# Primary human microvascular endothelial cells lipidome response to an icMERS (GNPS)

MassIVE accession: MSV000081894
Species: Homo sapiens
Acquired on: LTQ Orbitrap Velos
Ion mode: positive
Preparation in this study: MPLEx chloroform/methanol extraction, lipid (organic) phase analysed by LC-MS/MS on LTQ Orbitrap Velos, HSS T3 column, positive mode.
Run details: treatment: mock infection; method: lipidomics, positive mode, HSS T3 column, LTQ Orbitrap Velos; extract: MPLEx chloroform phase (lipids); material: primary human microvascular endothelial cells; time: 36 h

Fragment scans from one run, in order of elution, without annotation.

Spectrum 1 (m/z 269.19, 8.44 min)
109.1123 / 21
123.1439 / 20
127.1066 / 19
137.1626 / 14
191.1434 / 9
195.1313 / 46
211.1635 / 8
213.1683 / 22
223.2502 / 9
227.1633 / 34
233.2286 / 52
237.1487 / 20
241.1998 / 13
251.2320 / 100

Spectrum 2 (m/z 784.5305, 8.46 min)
392.3562 / 16
393.2964 / 10
401.2881 / 10
408.6942 / 13
409.3799 / 25
483.3341 / 14
697.6479 / 10
749.4819 / 11
754.7602 / 100
766.3405 / 18
767.4332 / 50
768.1647 / 11
775.2639 / 10
775.9969 / 18

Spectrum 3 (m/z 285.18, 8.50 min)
163.1133 / 8
185.1180 / 5
197.2474 / 4
211.1045 / 7
215.1375 / 4
225.1527 / 19
227.2081 / 12
229.1153 / 25
239.1900 / 11
241.2151 / 5
243.1624 / 16
249.1828 / 10
257.1581 / 21
267.2081 / 100

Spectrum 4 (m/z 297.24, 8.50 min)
109.1007 / 19
123.1164 / 8
133.0643 / 7
137.0957 / 6
147.0801 / 7
149.1320 / 13
151.1475 / 6
175.0749 / 20
233.2258 / 13
243.2099 / 6
251.2365 / 13
261.2206 / 16
279.2309 / 100
297.2402 / 17

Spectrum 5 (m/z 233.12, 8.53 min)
111.0955 / 7
123.0667 / 4
135.0821 / 47
137.1703 / 6
149.0476 / 41
163.1333 / 41
173.1398 / 7
175.1879 / 10
177.0913 / 29
187.1410 / 16
189.2281 / 5
191.2011 / 16
205.1164 / 32
215.1666 / 100

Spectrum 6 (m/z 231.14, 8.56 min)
85.1216 / 23
109.1118 / 37
121.1116 / 15
135.0963 / 36
149.1133 / 22
161.1302 / 28
171.1894 / 13
173.2167 / 11
175.0789 / 100
185.1730 / 12
187.1668 / 8
189.2138 / 38
203.1823 / 43
213.1491 / 79

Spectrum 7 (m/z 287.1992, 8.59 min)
163.1224 / 4
203.1328 / 4
213.1194 / 6
217.0819 / 4
227.1488 / 15
229.2333 / 6
231.1248 / 16
241.1413 / 13
243.1851 / 6
245.1891 / 12
251.2431 / 5
259.1755 / 20
269.1595 / 100
287.2017 / 23

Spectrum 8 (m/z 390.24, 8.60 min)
223.0965 / 4
306.2281 / 100
307.1768 / 16
362.2396 / 5
372.2665 / 4

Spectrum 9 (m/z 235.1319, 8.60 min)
95.0485 / 8
113.0592 / 8
123.0800 / 5
135.0801 / 4
149.0593 / 23
151.0750 / 6
161.0958 / 5
165.0906 / 6
175.1113 / 5
179.0698 / 38
189.0903 / 8
189.1270 / 28
217.1217 / 100
235.1323 / 58

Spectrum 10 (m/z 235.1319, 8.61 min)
113.0747 / 5
135.1761 / 4
149.1607 / 5
151.1138 / 5
165.1185 / 9
179.1349 / 29
189.1969 / 12
193.1715 / 4
217.1263 / 100

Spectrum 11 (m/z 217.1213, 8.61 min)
95.0486 / 9
95.0849 / 1
123.0800 / 1
135.0800 / 3
147.0800 / 7
149.0593 / 3
161.0592 / 1
161.0957 / 9
174.0671 / 2
175.1113 / 6
189.0904 / 16
189.1270 / 6
202.0984 / 1
217.1216 / 100

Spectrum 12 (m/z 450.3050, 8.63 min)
135.0797 / 6
163.9013 / 6
173.0892 / 5
207.2042 / 5
209.1167 / 19
222.8550 / 5
265.1778 / 6
274.2198 / 4
276.1602 / 5
308.1957 / 63
318.9185 / 5
351.8168 / 5
374.2434 / 39
392.2531 / 100

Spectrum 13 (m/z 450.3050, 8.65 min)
376.3941 / 5
377.3769 / 5
392.2410 / 100
405.2310 / 4
432.3605 / 17
433.2457 / 22

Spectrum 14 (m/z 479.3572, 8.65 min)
102.1272 / 38
103.1304 / 21
161.0355 / 9
163.0515 / 14
179.0458 / 14
193.0622 / 25
308.1958 / 67
332.1958 / 8
367.2730 / 4
369.1807 / 6
374.2422 / 46
392.2530 / 100
423.1314 / 52
434.2987 / 4

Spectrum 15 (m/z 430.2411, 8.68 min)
123.0994 / 5
216.1016 / 100
298.1696 / 8
412.3235 / 3
413.2534 / 11
421.4379 / 9

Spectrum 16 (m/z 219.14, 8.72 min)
109.1235 / 8
121.0795 / 6
123.1471 / 8
135.0644 / 25
145.1366 / 17
149.0939 / 36
159.1982 / 6
161.1878 / 14
163.2027 / 31
173.1517 / 9
175.1938 / 17
177.1428 / 26
191.1547 / 23
201.1561 / 100

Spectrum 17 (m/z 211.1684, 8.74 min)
95.0850 / 9
97.1007 / 4
109.0644 / 3
109.1008 / 16
123.0801 / 10
123.1165 / 8
127.0750 / 12
137.0958 / 5
141.0907 / 9
151.1114 / 4
155.1064 / 3
165.1635 / 18
193.1584 / 3
211.1689 / 100

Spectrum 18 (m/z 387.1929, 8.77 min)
105.0694 / 12
175.0150 / 12
231.0774 / 8
275.0672 / 9
331.1295 / 100
387.1912 / 11

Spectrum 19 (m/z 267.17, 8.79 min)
99.0331 / 8
119.0283 / 4
155.0182 / 22
209.1750 / 6
211.0972 / 100
221.1878 / 3
225.1258 / 9
231.2211 / 23
235.1259 / 4
249.2083 / 43

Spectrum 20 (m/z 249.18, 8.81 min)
127.0747 / 20
135.0313 / 12
149.0865 / 16
151.1243 / 5
161.1044 / 8
175.1342 / 15
176.1509 / 4
179.1002 / 13
189.1898 / 9
191.1666 / 7
193.1077 / 15
203.1716 / 8
217.1439 / 8
231.1339 / 100

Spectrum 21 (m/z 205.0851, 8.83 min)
109.1306 / 5
123.1244 / 3
149.0726 / 100
161.1642 / 3
163.1962 / 12
177.1513 / 4
187.1910 / 13

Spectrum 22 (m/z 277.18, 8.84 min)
109.1028 / 4
137.0596 / 9
149.1335 / 9
155.0889 / 22
165.0687 / 7
193.0774 / 5
203.2226 / 4
217.1620 / 6
219.1554 / 4
221.1043 / 87
231.1701 / 6
235.1352 / 3
249.1431 / 7
259.1491 / 100

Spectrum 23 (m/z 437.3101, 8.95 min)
308.1957 / 44
309.1991 / 98
338.2320 / 4
374.2425 / 8
375.2458 / 67
392.2530 / 11
393.2561 / 100

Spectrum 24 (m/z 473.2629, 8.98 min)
283.1449 / 9
371.2762 / 5
372.2050 / 9
387.2143 / 5
408.9142 / 14
413.3299 / 4
415.2750 / 3
417.2535 / 15
425.3827 / 3
428.2969 / 8
437.3256 / 3
455.3728 / 16
456.2487 / 10
464.8426 / 100

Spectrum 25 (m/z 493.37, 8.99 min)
102.0941 / 90
375.1853 / 11
381.3643 / 15
391.7733 / 9
392.3800 / 100
417.3386 / 7
419.4238 / 6
433.3082 / 11
435.3353 / 13
447.3756 / 5
448.3439 / 29
475.3851 / 62
476.4115 / 21
484.7596 / 10

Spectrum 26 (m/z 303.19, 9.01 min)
149.0594 / 2
205.1225 / 1
233.1508 / 2
243.1737 / 2
247.0727 / 2
247.1324 / 1
257.1897 / 3
261.1843 / 1
267.1736 / 1
271.1688 / 12
275.1785 / 2
276.1783 / 2
285.1842 / 10
303.1942 / 100

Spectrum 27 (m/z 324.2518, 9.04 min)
203.2074 / 5
266.2773 / 6
268.2381 / 4
271.2052 / 30
278.3176 / 7
279.2031 / 67
288.1383 / 16
289.2449 / 100
290.2740 / 4
292.2442 / 5
293.3099 / 7
296.2834 / 6
306.2590 / 80
307.2296 / 77

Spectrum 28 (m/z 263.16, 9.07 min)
123.1231 / 9
141.1184 / 55
149.1114 / 16
151.1384 / 7
163.1376 / 7
175.1271 / 6
203.2212 / 7
205.2038 / 9
207.1470 / 11
217.1267 / 33
221.2252 / 8
233.2486 / 8
235.1645 / 7
245.2129 / 100

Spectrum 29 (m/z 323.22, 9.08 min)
95.0849 / 24
109.1008 / 40
121.1007 / 16
123.0801 / 23
123.1164 / 36
149.0597 / 20
149.1322 / 20
151.1478 / 22
195.1375 / 18
221.1507 / 31
287.2007 / 24
305.2101 / 36
305.2472 / 26
323.2207 / 100

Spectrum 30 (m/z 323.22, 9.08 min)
109.1047 / 4
123.0892 / 6
221.2158 / 5
255.1378 / 4
263.1676 / 8
265.2671 / 17
267.3032 / 6
271.2716 / 7
277.3378 / 8
287.2218 / 21
289.2328 / 5
291.2348 / 5
305.2611 / 100
306.2364 / 14

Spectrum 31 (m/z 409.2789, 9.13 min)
297.1193 / 6
309.1367 / 5
326.2776 / 6
327.1243 / 29
336.2422 / 28
349.1689 / 8
363.2083 / 6
373.3657 / 8
377.2895 / 6
390.4678 / 5
391.3285 / 68
392.3490 / 100
393.4200 / 6
394.2537 / 34

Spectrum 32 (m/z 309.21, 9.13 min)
115.0385 / 29
119.0487 / 5
165.0541 / 9
175.1112 / 4
193.1218 / 11
197.0802 / 4
203.1060 / 4
207.1122 / 11
208.1158 / 12
221.1166 / 100
224.1387 / 5
225.1420 / 6
253.1427 / 95
277.1791 / 6

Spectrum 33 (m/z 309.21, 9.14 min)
115.0953 / 8
161.1794 / 4
193.0889 / 4
207.1317 / 4
208.1116 / 7
221.1040 / 69
225.1902 / 4
231.2547 / 4
253.1085 / 100
263.2145 / 9
273.2194 / 6
277.1432 / 53
281.1929 / 3
291.2113 / 35

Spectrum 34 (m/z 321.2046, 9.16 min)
123.1488 / 5
203.1432 / 6
233.1921 / 9
235.1449 / 12
243.1987 / 8
251.2563 / 9
261.2091 / 14
263.2326 / 11
275.1700 / 12
285.2132 / 17
287.2439 / 20
293.3090 / 6
303.2333 / 100
304.3218 / 7

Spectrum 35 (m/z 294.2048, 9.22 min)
221.1263 / 86
276.3407 / 17
277.1516 / 100
294.2028 / 3

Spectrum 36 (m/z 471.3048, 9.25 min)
102.1029 / 43
123.1308 / 10
277.3078 / 12
302.2734 / 15
331.1850 / 17
359.2428 / 99
371.2396 / 100
411.2811 / 9
424.3349 / 51
425.3899 / 13
426.3831 / 16
428.3820 / 32
453.2587 / 27
454.2930 / 17

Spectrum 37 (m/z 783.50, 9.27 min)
308.2246 / 4
374.3988 / 14
391.3177 / 12
392.2798 / 100
401.3019 / 3
724.3915 / 4
725.6058 / 3
737.5810 / 3
748.0239 / 5
751.5940 / 5
753.7911 / 7
765.3753 / 9
766.4518 / 13
767.2103 / 4

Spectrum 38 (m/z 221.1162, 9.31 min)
135.0800 / 1
137.0592 / 5
147.0799 / 3
151.0749 / 4
151.1113 / 1
161.0955 / 2
165.0540 / 26
165.0907 / 3
175.1112 / 4
179.1061 / 13
193.1217 / 10
203.1060 / 2
203.1425 / 4
221.1167 / 100

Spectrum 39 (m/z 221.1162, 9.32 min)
99.1279 / 4
149.1252 / 4
151.0496 / 4
161.1345 / 5
163.1652 / 9
165.0482 / 100
175.1530 / 5
179.1700 / 10
193.1478 / 11
203.1189 / 52

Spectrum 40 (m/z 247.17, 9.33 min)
125.0952 / 8
135.0761 / 12
149.1107 / 18
163.1196 / 7
175.0501 / 6
177.1218 / 43
187.1498 / 4
189.1364 / 16
191.1148 / 76
201.1660 / 9
203.2517 / 7
205.1468 / 5
219.1569 / 14
229.1664 / 100

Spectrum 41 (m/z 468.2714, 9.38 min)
184.1049 / 7
405.1709 / 4
410.3435 / 4
422.3945 / 3
423.3019 / 8
433.4044 / 4
450.3407 / 20
451.2993 / 15
459.9000 / 100

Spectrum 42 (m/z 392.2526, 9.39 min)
207.1123 / 6
308.1957 / 100
374.2425 / 40
392.2531 / 21

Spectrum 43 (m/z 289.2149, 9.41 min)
85.0828 / 6
145.0976 / 4
163.0813 / 4
167.1277 / 5
215.1548 / 5
219.2025 / 3
229.1616 / 8
233.1972 / 5
243.2220 / 19
253.1855 / 9
261.2337 / 5
271.1725 / 100

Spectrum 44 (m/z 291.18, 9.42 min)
149.0538 / 12
151.0934 / 7
163.1986 / 9
165.1545 / 6
169.0988 / 19
179.0414 / 18
221.1122 / 25
231.2274 / 11
233.2089 / 6
235.0898 / 93
245.2020 / 11
249.1737 / 9
255.2605 / 18
273.2049 / 100

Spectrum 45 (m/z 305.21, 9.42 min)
119.0851 / 3
149.0593 / 7
165.0907 / 3
183.1375 / 4
227.1788 / 3
241.1943 / 3
245.1526 / 5
245.1891 / 6
259.2051 / 7
269.1893 / 8
277.2164 / 2
287.1642 / 3
287.1998 / 28
305.2101 / 100

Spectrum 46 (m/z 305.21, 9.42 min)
149.0710 / 4
183.1111 / 7
217.1646 / 4
231.1794 / 3
241.1912 / 4
245.1826 / 11
247.2108 / 4
249.1874 / 4
259.2358 / 13
269.2034 / 14
271.1866 / 4
277.2389 / 5
287.1918 / 100
288.2259 / 4

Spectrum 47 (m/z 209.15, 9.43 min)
109.0815 / 20
121.0543 / 11
123.1039 / 21
125.1032 / 6
135.0981 / 7
139.0773 / 20
149.0248 / 39
151.1301 / 7
153.0845 / 52
165.1602 / 26
167.0401 / 38
181.1812 / 15
182.2346 / 5
191.1172 / 100

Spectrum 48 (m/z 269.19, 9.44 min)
109.1287 / 26
123.1199 / 25
127.0905 / 31
137.0972 / 17
195.1130 / 11
209.1443 / 11
211.1375 / 9
213.1093 / 22
223.1348 / 12
225.1734 / 9
227.1264 / 27
233.2397 / 73
241.2198 / 16
251.1682 / 100

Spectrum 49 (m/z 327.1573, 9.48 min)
149.0594 / 21
177.0541 / 9
205.0853 / 100
309.1476 / 38

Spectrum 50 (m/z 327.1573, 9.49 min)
149.0651 / 12
205.0809 / 100
309.1861 / 40

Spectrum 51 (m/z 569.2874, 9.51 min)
135.0503 / 58
149.0765 / 6
159.1095 / 6
173.0989 / 9
265.0794 / 31
283.1331 / 11
285.1247 / 98
325.1597 / 100
327.2106 / 50
457.3204 / 12
475.3775 / 6
551.4202 / 15
552.4689 / 10
560.4936 / 13

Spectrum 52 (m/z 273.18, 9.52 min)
149.1402 / 9
189.1262 / 8
199.1906 / 8
203.2206 / 9
213.2102 / 10
215.1694 / 13
217.1538 / 58
227.2202 / 12
229.1650 / 9
231.1777 / 14
240.2664 / 7
245.2097 / 20
255.2292 / 100
256.1442 / 9

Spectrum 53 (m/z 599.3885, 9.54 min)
166.1602 / 4
184.1280 / 29
216.0741 / 67
298.1674 / 100
302.1980 / 26
385.2357 / 52
416.2531 / 28
467.4254 / 47
499.2636 / 33
538.3782 / 5
541.2569 / 4
569.6550 / 6
581.3732 / 12
582.4214 / 8

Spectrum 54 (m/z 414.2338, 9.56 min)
105.1351 / 9
145.1402 / 7
249.1663 / 34
333.3066 / 5
351.2562 / 32
354.2825 / 7
356.2965 / 6
357.4220 / 6
368.2327 / 11
369.2368 / 100
379.2877 / 20
395.3726 / 8
396.2968 / 53
397.3404 / 62

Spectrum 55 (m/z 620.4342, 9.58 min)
121.0644 / 22
131.0700 / 7
133.0855 / 100
147.0800 / 13
165.0905 / 29
177.1116 / 28
191.1060 / 7
209.1166 / 13
221.1377 / 5
233.1893 / 48
259.2050 / 8
277.2154 / 91
321.2415 / 9
491.2840 / 5

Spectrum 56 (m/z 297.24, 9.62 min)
99.1106 / 17
109.1140 / 3
123.1174 / 3
140.1449 / 14
155.1505 / 9
165.1484 / 4
175.0955 / 7
233.2442 / 9
251.1991 / 11
261.2140 / 10
279.2390 / 100
280.2316 / 4

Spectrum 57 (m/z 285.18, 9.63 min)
85.0950 / 11
163.0839 / 7
169.1274 / 6
185.0468 / 15
225.1239 / 14
227.1351 / 7
229.0647 / 41
239.1112 / 12
241.2474 / 5
243.1552 / 14
249.2192 / 7
257.1932 / 22
267.1308 / 100
285.1789 / 45

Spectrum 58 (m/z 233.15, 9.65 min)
109.1271 / 7
135.0983 / 37
137.1006 / 7
149.1177 / 53
151.1263 / 5
163.0924 / 58
173.1733 / 7
175.1656 / 10
177.1443 / 51
187.1292 / 11
189.1644 / 6
191.1682 / 24
205.0979 / 32
215.1740 / 100

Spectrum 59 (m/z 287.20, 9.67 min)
109.0472 / 5
191.1703 / 6
213.1365 / 6
217.2137 / 5
227.1768 / 15
229.1533 / 9
231.0872 / 14
241.1974 / 14
243.3079 / 7
245.1920 / 13
251.1627 / 5
259.1866 / 17
269.2068 / 100
270.1257 / 5

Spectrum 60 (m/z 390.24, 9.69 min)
223.1154 / 4
306.2373 / 100
307.1890 / 17
362.2601 / 5
372.2676 / 4

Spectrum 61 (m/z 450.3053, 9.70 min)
147.8400 / 5
153.2026 / 5
163.0900 / 4
166.1048 / 5
177.8855 / 5
194.7821 / 5
207.1119 / 6
308.1962 / 100
365.6911 / 6
374.2429 / 45
376.2507 / 5
377.2615 / 10
392.2527 / 32
430.3602 / 5

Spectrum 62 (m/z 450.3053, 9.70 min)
392.2704 / 100
392.9875 / 4
405.3099 / 9
432.3971 / 8
433.3256 / 5

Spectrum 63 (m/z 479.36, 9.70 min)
161.0354 / 6
163.0513 / 21
179.0461 / 21
193.0617 / 43
273.0274 / 4
308.1952 / 19
367.0710 / 5
369.1807 / 8
374.2420 / 14
392.2529 / 53
402.2349 / 4
423.1315 / 100
447.1667 / 10

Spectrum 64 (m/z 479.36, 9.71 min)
367.2122 / 3
392.2846 / 100
423.1579 / 56
424.1633 / 9
447.2805 / 8
461.3148 / 4

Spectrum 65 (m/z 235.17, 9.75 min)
83.1075 / 13
97.1320 / 26
113.0629 / 18
135.0653 / 25
137.1810 / 13
151.0934 / 43
161.0656 / 15
165.1157 / 63
175.2155 / 19
179.1209 / 42
189.1642 / 14
193.1215 / 18
207.1574 / 16
217.1344 / 100

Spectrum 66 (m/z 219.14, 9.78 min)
89.1020 / 7
97.0819 / 8
109.1214 / 8
121.1492 / 11
135.0652 / 36
145.1796 / 22
149.0900 / 56
161.1775 / 15
163.1164 / 44
173.1052 / 12
175.1419 / 13
177.0995 / 25
191.1498 / 26
201.1407 / 100

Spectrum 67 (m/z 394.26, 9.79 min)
208.1166 / 4
308.1960 / 14
309.1994 / 47
310.2016 / 100
376.2487 / 58
394.2596 / 25

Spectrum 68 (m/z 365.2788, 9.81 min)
233.2893 / 8
243.2234 / 6
249.1633 / 9
253.2326 / 4
305.2480 / 7
307.2858 / 20
309.2359 / 4
319.1772 / 16
320.3303 / 5
323.2865 / 6
329.3748 / 9
333.2800 / 12
347.2862 / 100
348.2784 / 7

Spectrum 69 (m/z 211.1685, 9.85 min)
95.0850 / 10
97.1007 / 4
109.0644 / 3
109.1008 / 16
123.0801 / 9
123.1165 / 9
127.0750 / 13
137.0958 / 4
141.0907 / 8
155.0852 / 3
155.1063 / 3
165.1634 / 17
193.1584 / 3
211.1688 / 100

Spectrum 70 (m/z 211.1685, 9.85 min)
69.0829 / 5
97.1323 / 12
109.1296 / 22
111.1166 / 8
123.1315 / 21
127.0938 / 17
137.0994 / 10
141.0903 / 18
151.1096 / 5
155.1345 / 17
165.1756 / 100
193.1401 / 40

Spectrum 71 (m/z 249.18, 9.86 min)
109.0976 / 9
135.0869 / 10
149.1115 / 12
151.0954 / 6
161.0988 / 11
165.2079 / 7
175.1425 / 15
176.1449 / 10
177.1345 / 9
179.0852 / 42
191.1554 / 8
193.1904 / 15
203.2246 / 8
231.2068 / 100

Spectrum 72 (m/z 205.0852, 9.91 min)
109.1390 / 8
121.0245 / 11
123.1291 / 7
135.1509 / 26
147.1311 / 4
149.0557 / 100
159.1747 / 7
163.1282 / 19
177.1010 / 10
187.1690 / 16

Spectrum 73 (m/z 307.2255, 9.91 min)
109.1007 / 14
121.1009 / 6
123.1164 / 9
145.1011 / 9
177.1633 / 7
229.1940 / 14
231.1735 / 12
243.2099 / 15
253.1947 / 8
261.2211 / 8
263.2000 / 6
271.2049 / 53
289.2152 / 100
307.2256 / 76

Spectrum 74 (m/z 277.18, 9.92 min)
149.1378 / 6
155.1140 / 23
165.1104 / 10
193.1187 / 4
203.1688 / 3
219.1534 / 6
221.1603 / 100
233.2516 / 5
241.2286 / 5
249.1971 / 8
259.2205 / 47

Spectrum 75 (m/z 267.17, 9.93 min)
98.9837 / 100
155.0464 / 7
197.1320 / 3
224.1189 / 4
225.1269 / 43
267.1740 / 52

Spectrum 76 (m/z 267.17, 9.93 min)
98.9817 / 7
155.0427 / 21
209.1635 / 5
211.0816 / 100
225.1129 / 18
231.2246 / 7
235.1013 / 4
249.1964 / 20
267.1735 / 7

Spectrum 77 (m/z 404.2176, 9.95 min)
151.1427 / 16
191.2384 / 11
320.3467 / 9
323.2785 / 9
329.1723 / 29
330.1292 / 100
332.2578 / 10
341.2771 / 12
358.9899 / 29
362.3241 / 7
369.3496 / 12
376.2447 / 13
386.3131 / 56
387.2450 / 52

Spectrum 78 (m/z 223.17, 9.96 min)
137.0589 / 1
139.0751 / 2
152.0836 / 1
153.0907 / 3
167.1063 / 2
195.1012 / 1
223.1687 / 100

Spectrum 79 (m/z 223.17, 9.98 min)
109.1414 / 6
137.1720 / 7
139.0519 / 13
149.1422 / 13
153.1780 / 15
163.1169 / 9
165.1065 / 22
166.0858 / 6
167.1434 / 29
177.2069 / 15
187.2422 / 7
195.1986 / 9
205.1587 / 100
223.1715 / 45

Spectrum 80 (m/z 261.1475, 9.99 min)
139.0751 / 14
149.0594 / 9
173.0958 / 9
177.0908 / 7
187.1115 / 14
191.1062 / 9
201.1270 / 23
205.0854 / 12
215.1426 / 92
219.1013 / 7
233.1528 / 7
243.1375 / 63
243.1736 / 7
261.1477 / 100

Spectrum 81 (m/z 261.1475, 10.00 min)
139.0683 / 13
149.0695 / 6
173.1989 / 4
175.1382 / 14
177.0744 / 6
187.1351 / 6
191.1075 / 23
203.1866 / 7
205.0942 / 24
215.1418 / 91
217.1740 / 4
219.1555 / 9
233.1506 / 22
243.1961 / 100

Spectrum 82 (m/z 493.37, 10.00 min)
102.1273 / 100

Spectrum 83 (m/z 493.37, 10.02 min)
102.1391 / 24
209.2403 / 1
342.2213 / 1
381.3040 / 1
392.2414 / 28
393.2446 / 1
433.3701 / 2
435.2866 / 2
447.4489 / 1
448.2820 / 7
475.3919 / 10
476.3243 / 7
484.7859 / 4
493.3768 / 100

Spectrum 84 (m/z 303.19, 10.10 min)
135.0798 / 1
149.0594 / 3
201.1271 / 1
229.1585 / 1
233.1504 / 8
243.1738 / 3
247.0724 / 3
257.1892 / 3
261.1844 / 1
271.1686 / 23
276.1778 / 1
285.1841 / 13
286.1914 / 1
303.1945 / 100

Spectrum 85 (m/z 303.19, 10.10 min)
149.0491 / 5
181.1057 / 7
229.1304 / 8
233.1447 / 15
243.1102 / 11
247.0769 / 23
257.1848 / 18
261.1602 / 6
267.2538 / 5
269.2506 / 5
271.1526 / 30
275.1908 / 13
285.1695 / 100
286.1474 / 7

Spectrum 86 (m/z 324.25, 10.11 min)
119.1351 / 5
124.1649 / 3
147.1650 / 7
203.2090 / 5
266.3291 / 6
268.1922 / 4
271.2318 / 32
279.1950 / 54
289.2452 / 100
292.3459 / 5
293.1874 / 6
296.3687 / 6
306.2852 / 54
307.2618 / 71

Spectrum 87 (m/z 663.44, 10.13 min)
551.3824 / 5
603.4606 / 58
607.4326 / 33
646.4640 / 100

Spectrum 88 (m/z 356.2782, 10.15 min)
205.1782 / 3
227.0630 / 100
234.1019 / 4
300.0408 / 7
311.2795 / 4
320.1633 / 5
321.3251 / 5
338.3351 / 19
339.2331 / 76

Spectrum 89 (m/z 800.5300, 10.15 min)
125.0972 / 6
133.0853 / 38
171.9653 / 5
199.1326 / 13
227.1996 / 100
228.2041 / 7
255.2309 / 36
256.2346 / 10
299.1621 / 6
307.2640 / 10
481.4634 / 6
499.2523 / 6
655.7361 / 6
690.3455 / 8

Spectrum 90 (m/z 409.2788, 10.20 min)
149.0800 / 6
287.1829 / 7
293.3098 / 5
307.2578 / 6
311.3828 / 5
335.2498 / 8
349.3130 / 12
351.3210 / 8
363.2903 / 9
364.3065 / 8
373.2810 / 9
381.4397 / 6
391.2918 / 100
392.2389 / 88

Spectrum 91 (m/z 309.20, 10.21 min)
115.0386 / 27
133.1010 / 4
165.0542 / 9
193.1218 / 12
197.0804 / 4
203.1062 / 5
207.1125 / 18
208.1161 / 16
221.1168 / 94
224.1390 / 12
225.1424 / 10
253.1430 / 100
277.1796 / 6
309.2017 / 65
